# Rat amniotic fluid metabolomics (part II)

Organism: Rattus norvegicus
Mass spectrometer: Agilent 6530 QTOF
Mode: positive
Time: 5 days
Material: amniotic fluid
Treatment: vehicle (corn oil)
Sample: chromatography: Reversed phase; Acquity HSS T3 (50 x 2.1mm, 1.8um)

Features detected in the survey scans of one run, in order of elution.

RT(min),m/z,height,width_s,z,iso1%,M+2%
1.22,153.039,7.5e3,15,-,-,-
1.23,169.055,2.3e3,7,-,-,-
1.24,317.996,2.1e3,10,-,-,-
1.25,206.099,6.7e3,6,1,17,-
1.25,401.099,2.2e3,7,-,-,-
1.25,307.047,2.0e3,5,-,-,-
1.26,119.082,2.1e3,8,-,-,-
1.26,266.032,4.5e3,8,-,-,-
1.26,582.176,4.1e3,5,1,31,-
1.26,499.068,4.1e3,6,1,32,-
1.26,127.036,2.0e3,4,-,-,-
1.26,324.071,1.9e3,4,-,-,-
1.27,147.066,7.5e3,5,-,-,-
1.27,119.047,7.3e3,8,-,-,-
1.27,220.036,4.9e3,6,-,-,-
1.27,363.154,4.6e3,4,1,26,-
1.27,582.171,4.2e3,5,1,30,-
1.27,170.085,2.2e3,10,-,-,-
1.27,126.978,2.0e3,19,-,-,-
1.27,233.103,1.9e3,5,1,25,-
1.28,242.112,4.1e3,7,-,-,-
1.28,264.095,3.8e3,6,-,-,-
1.28,385.136,2.7e3,6,-,-,-
1.29,170.010,1.9e3,8,-,-,-
1.29,280.084,1.8e3,9,-,-,-
1.30,208.153,8.1e3,13,1,13,-
1.31,171.062,4.6e3,5,-,-,-
1.31,213.122,3.4e3,18,-,-,-
1.31,182.985,2.7e3,8,-,-,-
1.32,113.034,4.4e3,5,-,-,-
1.32,267.057,3.6e3,7,-,-,-
1.33,245.076,2.2e3,4,-,-,-
1.33,185.039,2.0e3,3,-,-,-
1.33,262.038,1.9e3,5,-,-,-
1.34,216.053,3.5e3,3,-,-,-
1.34,223.085,2.3e3,11,-,-,-
1.35,221.091,3.5e3,12,-,-,-
1.35,267.143,2.1e3,8,-,-,-
1.36,69.070,9.4e3,11,-,-,-
1.36,206.102,3.9e3,5,-,-,-
1.37,189.008,6.9e3,6,-,-,-
1.37,124.030,3.3e3,5,-,-,-
1.37,233.058,2.1e3,4,-,-,-
1.37,127.037,1.8e3,8,-,-,-
1.38,247.050,4.2e3,6,-,-,-
1.38,184.027,3.2e3,6,-,-,-
1.38,142.999,2.9e3,6,-,-,-
1.38,149.019,2.2e3,6,-,-,-
1.39,269.087,3.9e3,11,1,18,-
1.39,175.019,2.8e3,8,-,-,-
1.40,138.052,5.1e3,14,-,-,-
1.40,184.030,3.1e3,6,-,-,-
1.40,160.097,2.2e3,9,-,-,-
1.41,142.944,3.0e3,11,-,-,-
1.41,175.022,2.7e3,4,-,-,-
1.41,194.118,2.8e3,5,-,-,-
1.43,305.100,2.2e3,4,-,-,-
1.44,241.154,4.9e3,22,-,-,-
1.44,203.053,4.8e3,18,-,-,-
1.44,194.115,2.8e3,8,-,-,-
1.44,236.111,1.9e3,4,-,-,-
1.45,186.112,5.9e3,8,-,-,-
1.46,454.220,5.0e3,10,-,-,-
1.46,405.191,3.2e3,9,-,-,-
1.46,447.203,2.7e3,10,-,-,-
1.46,418.250,2.1e3,9,-,-,-
1.46,385.131,2.0e3,5,-,-,-
1.47,166.073,3.5e3,8,-,-,-
1.47,188.054,3.1e3,9,-,-,-
1.47,329.142,2.5e3,6,-,-,-
1.48,216.055,9.0e3,12,-,-,-
1.48,231.084,8.4e3,13,1,18,-
1.49,347.150,3.2e3,10,-,-,-
1.50,280.092,5.9e3,5,-,-,-
1.50,112.051,3.4e3,7,-,-,-
1.51,258.108,3.6e3,5,-,-,-
1.51,135.109,2.4e3,7,-,-,-
1.53,292.074,2.8e3,17,-,-,-
1.54,399.112,6.1e3,11,-,-,-
1.54,215.023,2.4e3,2,-,-,-
1.55,301.143,6.5e3,10,-,-,-
1.55,228.085,4.9e3,5,-,-,-
1.55,206.102,3.6e3,4,-,-,-
1.55,285.178,3.6e3,11,-,-,-
1.56,448.209,2.6e3,9,-,-,-
1.56,329.143,2.2e3,6,-,-,-
1.56,306.126,2.1e3,7,-,-,-
1.56,476.201,2.0e3,11,-,-,-
1.57,176.066,7.8e3,15,-,-,-
1.57,146.081,7.6e3,7,-,-,-
1.57,431.211,3.6e3,6,-,-,-
1.57,421.094,3.2e3,13,-,-,-
1.57,251.064,3.1e3,15,-,-,-
1.57,307.045,6.5e3,17,-,-,-
1.57,405.189,3.4e3,5,-,-,-
1.57,189.075,2.0e3,5,-,-,-
1.58,274.096,3.0e3,17,1,23,-
1.58,306.130,2.2e3,5,-,-,-
1.58,142.998,1.9e3,6,-,-,-
1.59,189.008,3.9e3,12,-,-,-
1.59,135.108,1.9e3,3,-,-,-
1.60,218.139,9.1e3,6,1,10,-
1.60,183.148,2.3e3,9,-,-,-
1.62,211.057,3.8e3,5,-,-,-
1.62,189.072,1.9e3,3,-,-,-
1.62,128.070,3.8e3,9,-,-,-
1.62,186.113,2.6e3,7,-,-,-
1.62,86.060,2.0e3,3,-,-,-
1.64,231.002,2.1e3,6,-,-,-
1.64,129.065,2.0e3,5,-,-,-
1.64,228.084,2.0e3,3,-,-,-
1.65,215.027,9.4e3,6,-,-,-
1.65,176.051,8.1e3,12,-,-,-
1.65,299.094,2.5e3,4,-,-,-
1.66,150.051,7.2e3,4,2,20,-
1.66,130.074,6.1e3,5,-,-,-
1.66,85.015,4.7e3,7,-,-,-
1.66,140.069,2.9e3,11,-,-,-
1.66,299.090,2.0e3,4,-,-,-
1.67,126.038,8.6e3,4,-,-,-
1.67,203.075,3.2e3,3,-,-,-
1.67,106.029,2.2e3,3,-,-,-
1.69,194.117,6.8e3,32,1,18,-
1.69,122.029,2.1e3,10,-,-,-
1.74,203.079,3.9e3,6,1,21,42
1.74,152.067,3.3e3,35,-,-,-
1.74,147.076,3.2e3,8,-,-,-
1.74,113.524,1.8e3,7,-,-,-
1.75,206.050,1.9e3,3,-,-,-
1.76,136.047,7.7e3,7,-,-,-
1.76,221.092,7.4e3,10,1,17,47
1.76,72.081,5.4e3,46,-,-,-
1.76,234.133,1.9e3,11,-,-,-
1.77,115.040,6.3e3,9,-,-,-
1.77,173.042,5.3e3,10,-,-,-
1.77,151.056,2.9e3,12,-,-,-
1.77,155.060,2.8e3,6,-,-,-
1.77,141.102,2.6e3,4,-,-,-
1.77,100.040,2.1e3,9,-,-,-
1.77,191.026,2.1e3,4,-,-,-
1.79,270.096,2.5e3,3,-,-,-
1.80,294.155,9.9e3,13,1,20,5
1.80,443.129,9.7e3,4,1,23,4
1.80,284.100,3.3e3,6,-,-,-
1.81,147.074,2.7e3,12,-,-,-
1.81,559.150,2.3e3,3,1,27,-
1.82,145.034,7.7e3,7,-,-,-
1.82,307.044,2.4e3,4,-,-,-
1.83,58.066,8.4e3,6,1,7,-
1.83,206.045,2.5e3,7,-,-,-
1.83,164.167,2.2e3,5,-,-,-
1.84,155.073,2.1e3,3,-,-,-
1.85,186.058,2.5e3,9,-,-,-
1.85,246.011,2.0e3,7,-,-,-
1.86,276.144,3.2e3,10,-,-,-
1.86,157.084,2.1e3,6,-,-,-
1.87,203.052,2.3e3,16,-,-,-
1.89,182.080,7.7e3,14,-,-,-
1.89,132.205,1.8e3,5,-,-,-
1.91,177.949,2.4e3,46,-,-,-
1.91,297.106,2.4e3,6,-,-,-
1.92,110.009,3.7e3,45,-,-,-
1.92,375.115,2.7e3,4,-,-,-
1.93,178.122,3.1e3,36,-,-,-
1.93,175.119,3.0e3,7,-,-,-
1.94,151.037,2.0e3,30,-,-,-
1.95,158.003,4.8e3,45,-,-,-
1.95,262.165,2.4e3,14,-,-,-
1.97,212.091,5.8e3,6,-,-,-
1.97,274.155,5.5e3,18,-,-,-
1.98,174.992,2.2e3,27,-,-,-
2.00,144.987,2.0e3,27,-,-,-
2.04,148.056,8.4e3,9,1,19,-
2.04,275.153,3.7e3,18,-,-,-
2.04,170.992,1.9e3,8,-,-,-
2.07,113.522,2.0e3,6,-,-,-
2.07,157.096,1.8e3,9,-,-,-
2.09,142.097,6.2e3,8,-,-,-
2.10,126.070,3.8e3,7,-,-,-
2.11,143.037,2.1e3,18,-,-,-
2.12,155.080,2.2e3,18,-,-,-
2.12,96.961,2.0e3,44,-,-,-
2.13,229.060,2.4e3,8,-,-,-
2.14,94.065,4.4e3,9,-,-,-
2.14,203.053,2.1e3,11,-,-,-
2.15,187.040,3.2e3,7,-,-,-
2.16,136.074,4.6e3,9,-,-,-
2.16,163.086,3.1e3,9,-,-,-
2.17,231.074,4.2e3,3,-,-,-
2.17,161.018,2.9e3,16,-,-,-
2.19,212.002,2.0e3,13,-,-,-
2.20,196.028,4.5e3,15,-,-,-
2.21,132.003,2.8e3,44,-,-,-
2.22,245.149,3.8e3,16,-,-,-
2.22,241.154,3.4e3,6,-,-,-
2.22,129.979,1.9e3,10,-,-,-
2.22,203.050,2.3e3,4,-,-,-
2.23,97.970,3.2e3,46,-,-,-
2.23,201.006,1.8e3,6,-,-,-
2.24,226.108,3.6e3,4,-,-,-
2.26,203.052,2.5e3,6,-,-,-
2.26,184.093,2.1e3,12,-,-,-
2.28,167.013,5.4e3,41,-,-,-
2.28,152.065,2.1e3,6,-,-,-
2.29,182.985,4.6e3,45,-,-,-
2.30,266.151,3.3e3,5,-,-,-
2.30,144.101,2.4e3,8,-,-,-
2.30,144.987,2.0e3,18,-,-,-
2.32,143.997,1.9e3,8,-,-,-
2.32,174.989,1.9e3,5,-,-,-
2.33,320.098,4.7e3,5,-,-,-
2.33,142.965,3.8e3,42,-,-,-
2.33,143.960,2.0e3,44,-,-,-
2.34,298.116,2.2e3,6,-,-,-
2.39,175.083,2.9e3,10,-,-,-
2.41,239.048,2.0e3,5,-,-,-
2.42,204.005,4.0e3,9,-,-,-
2.44,148.041,5.5e3,8,-,-,-
2.45,397.079,5.2e3,7,-,-,-
2.46,210.014,9.8e3,7,-,-,-
2.46,759.184,3.5e3,7,1,44,-
2.46,93.039,2.1e3,8,-,-,-
2.46,685.264,2.0e3,7,1,48,-
2.46,484.592,1.9e3,7,-,-,-
2.47,107.017,4.4e3,8,-,-,-
2.47,451.621,3.9e3,6,2,50,-
2.47,584.146,3.2e3,7,-,-,-
2.47,550.136,2.8e3,7,-,-,-
2.47,467.051,2.3e3,8,-,-,-
2.47,549.132,2.2e3,7,-,-,-
2.47,571.113,2.1e3,6,-,-,-
2.47,578.131,8.4e3,6,1,32,13
2.47,331.130,5.8e3,7,1,27,-
2.47,765.202,4.2e3,6,1,48,-
2.47,737.201,2.4e3,7,-,-,-
2.47,564.134,2.0e3,6,-,-,-
2.47,714.219,2.0e3,7,1,52,-
2.47,542.157,1.8e3,7,-,-,-
2.48,572.120,3.4e3,7,1,41,-
2.50,298.080,4.0e3,6,-,-,-
2.51,320.063,6.1e3,6,-,-,-
2.51,237.052,4.8e3,11,1,22,64
2.51,178.087,2.1e3,10,-,-,-
2.53,182.950,4.3e3,4,-,-,-
2.53,142.932,2.6e3,4,-,-,-
2.54,130.053,1.9e3,12,-,-,-
2.60,147.104,2.1e3,5,-,-,-
2.62,283.099,5.1e3,3,-,-,-
2.62,119.051,1.9e3,2,-,-,-
2.62,202.143,1.8e3,5,-,-,-
2.65,132.003,2.9e3,32,-,-,-
2.67,128.070,1.9e3,63,-,-,-
2.67,265.077,2.9e3,6,-,-,-
2.68,130.086,2.0e3,15,-,-,-
2.68,144.985,1.8e3,14,-,-,-
2.69,72.081,3.1e3,40,-,-,-
2.69,116.070,3.0e3,109,-,-,-
2.70,86.097,6.8e3,33,-,-,-
2.70,118.086,5.5e3,57,-,-,-
2.72,140.065,1.9e3,7,-,-,-
2.72,265.080,3.8e3,4,-,-,-
2.73,97.970,3.2e3,39,-,-,-
2.74,127.050,3.8e3,3,-,-,-
2.74,161.540,2.3e3,8,-,-,-
2.74,129.053,1.9e3,5,-,-,-
2.76,146.081,2.6e3,8,-,-,-
2.77,227.655,7.5e3,15,-,-,-
2.77,157.083,3.4e3,7,-,-,-
2.77,129.979,2.3e3,12,-,-,-
2.78,142.965,3.2e3,16,-,-,-
2.78,211.106,2.2e3,5,-,-,-
2.80,169.094,5.8e3,7,-,-,-
2.80,250.094,5.4e3,5,1,20,-
2.81,199.107,5.4e3,7,1,16,-
2.81,182.985,4.9e3,152,-,-,-
2.81,143.998,2.0e3,9,-,-,-
2.82,221.090,4.1e3,8,-,-,-
2.82,228.157,2.6e3,13,-,-,-
2.83,178.124,1.8e3,4,-,-,-
2.85,328.140,4.6e3,8,1,19,-
2.85,178.122,2.2e3,23,-,-,-
2.87,126.981,4.8e3,26,-,-,-
2.87,151.035,2.0e3,14,-,-,-
2.87,61.009,1.9e3,11,-,-,-
2.88,194.117,4.3e3,31,-,-,-
2.88,145.042,1.8e3,20,-,-,-
2.89,189.123,1.9e3,12,-,-,-
2.90,267.080,2.1e3,6,-,-,-
2.91,187.040,3.8e3,7,-,-,-
2.94,130.081,2.0e3,8,-,-,-
2.95,211.562,2.7e3,5,-,-,-
2.96,129.639,2.8e3,9,-,-,-
2.97,202.137,6.7e3,4,-,-,-
2.97,326.145,2.3e3,5,-,-,-
2.99,283.122,3.1e3,8,-,-,-
2.99,129.979,2.5e3,6,-,-,-
2.99,146.117,2.1e3,8,-,-,-
3.00,188.567,2.8e3,4,-,-,-
3.01,142.966,3.1e3,19,-,-,-
3.06,171.063,4.7e3,6,-,-,-
3.06,143.960,1.9e3,50,-,-,-
3.08,258.214,1.8e3,11,-,-,-
3.10,419.184,5.2e3,6,1,23,-
3.10,178.090,2.5e3,3,-,-,-
3.11,147.112,2.1e3,15,-,-,-
3.12,146.118,6.8e3,6,-,-,-
3.15,100.112,2.1e3,7,-,-,-
3.16,263.198,1.8e3,6,-,-,-
3.17,151.048,3.0e3,15,2,17,-
3.17,129.979,2.0e3,6,-,-,-
3.19,299.092,7.1e3,24,-,-,-
3.23,520.177,2.3e3,10,-,-,-
3.24,259.071,4.2e3,18,-,-,-
3.24,158.031,4.0e3,20,-,-,-
3.25,134.061,2.5e3,3,-,-,-
3.25,156.046,2.1e3,8,-,-,-
3.26,384.116,9.2e3,7,1,21,6
3.26,264.083,5.7e3,25,-,-,-
3.26,120.532,4.5e3,16,-,-,-
3.26,241.089,3.4e3,5,-,-,-
3.26,367.621,2.5e3,14,-,-,-
3.26,718.268,2.5e3,14,1,44,-
3.26,142.062,2.4e3,19,-,-,-
3.26,115.539,2.4e3,12,-,-,-
3.26,152.048,2.1e3,11,-,-,-
3.27,492.141,8.1e3,4,-,-,-
3.27,696.286,5.8e3,5,1,27,-
3.27,319.036,4.1e3,14,-,-,-
3.27,481.171,3.8e3,8,1,22,-
3.27,247.078,3.8e3,7,-,-,-
3.27,274.038,2.8e3,13,-,-,-
3.27,231.103,2.2e3,13,2,40,-
3.27,750.203,2.1e3,10,1,39,18
3.27,697.285,1.9e3,6,-,-,-
3.27,90.055,9.3e3,9,1,7,-
3.27,499.159,7.2e3,15,1,23,-
3.27,290.082,5.2e3,14,-,-,-
3.27,734.233,5.1e3,13,-,-,-
3.27,315.063,4.3e3,15,-,-,-
3.27,184.097,3.7e3,9,-,-,-
3.27,247.084,3.7e3,9,2,27,-
3.28,111.526,5.7e3,16,-,-,-
3.28,740.250,3.1e3,13,1,33,16
3.28,505.175,1.9e3,13,1,36,-
3.30,116.029,1.9e3,41,-,-,-
3.32,359.190,1.9e3,4,-,-,-
3.32,301.067,3.0e3,5,-,-,-
3.33,140.068,2.7e3,12,-,-,-
3.33,182.080,2.1e3,6,-,-,-
3.37,279.136,2.7e3,6,-,-,-
3.37,151.039,1.9e3,12,-,-,-
3.40,219.055,3.5e3,6,-,-,-
3.41,143.997,2.2e3,13,-,-,-
3.41,59.050,2.1e3,7,-,-,-
3.42,142.966,3.8e3,116,-,-,-
3.42,100.113,4.5e3,6,1,13,-
3.45,147.115,2.3e3,11,-,-,-
3.45,184.992,2.2e3,10,-,-,-
3.45,170.988,1.9e3,5,-,-,-
3.46,193.094,2.6e3,6,-,-,-
3.47,132.004,3.2e3,83,-,-,-
3.48,61.008,2.5e3,10,-,-,-
3.49,175.118,1.9e3,8,-,-,-
3.50,237.122,2.1e3,7,-,-,-
3.52,263.196,2.2e3,4,-,-,-
3.52,256.076,3.5e3,5,-,-,-
3.52,278.058,3.2e3,6,-,-,-
3.54,249.060,2.0e3,4,-,-,-
3.55,217.105,6.6e3,8,-,-,-
3.56,130.066,5.7e3,7,-,-,-
3.56,197.128,4.9e3,6,-,-,-
3.56,651.224,3.9e3,6,-,-,-
3.56,133.081,3.4e3,7,-,-,-
3.56,131.065,3.4e3,8,-,-,-
3.56,143.070,2.8e3,7,-,-,-
3.56,652.226,2.8e3,6,-,-,-
3.56,245.049,2.7e3,8,-,-,-
3.56,145.077,2.6e3,8,-,-,-
3.56,196.098,2.5e3,7,-,-,-
3.56,247.129,2.5e3,15,-,-,-
3.56,170.060,2.1e3,7,-,-,-
3.56,147.110,1.8e3,14,-,-,-
3.57,132.091,8.6e3,4,-,-,-
3.57,431.170,6.0e3,7,1,23,85
3.57,653.219,5.5e3,6,1,55,60
3.57,190.193,2.2e3,3,-,-,-
3.57,413.179,9.3e3,6,1,27,5
3.57,289.050,7.7e3,7,1,18,51
3.57,161.086,5.7e3,7,-,-,-
3.57,147.059,5.5e3,7,-,-,-
3.57,144.080,5.0e3,7,-,-,-
3.57,447.136,3.7e3,6,1,37,77
3.57,160.091,2.7e3,3,-,-,-
3.57,90.055,2.0e3,4,-,-,-
3.57,142.540,1.9e3,6,-,-,-
3.58,243.055,4.5e3,8,-,-,-
3.58,122.028,1.9e3,6,-,-,-
3.58,249.064,1.8e3,7,-,-,-
3.58,142.062,1.8e3,8,-,-,-
3.59,118.079,4.1e3,2,-,-,-
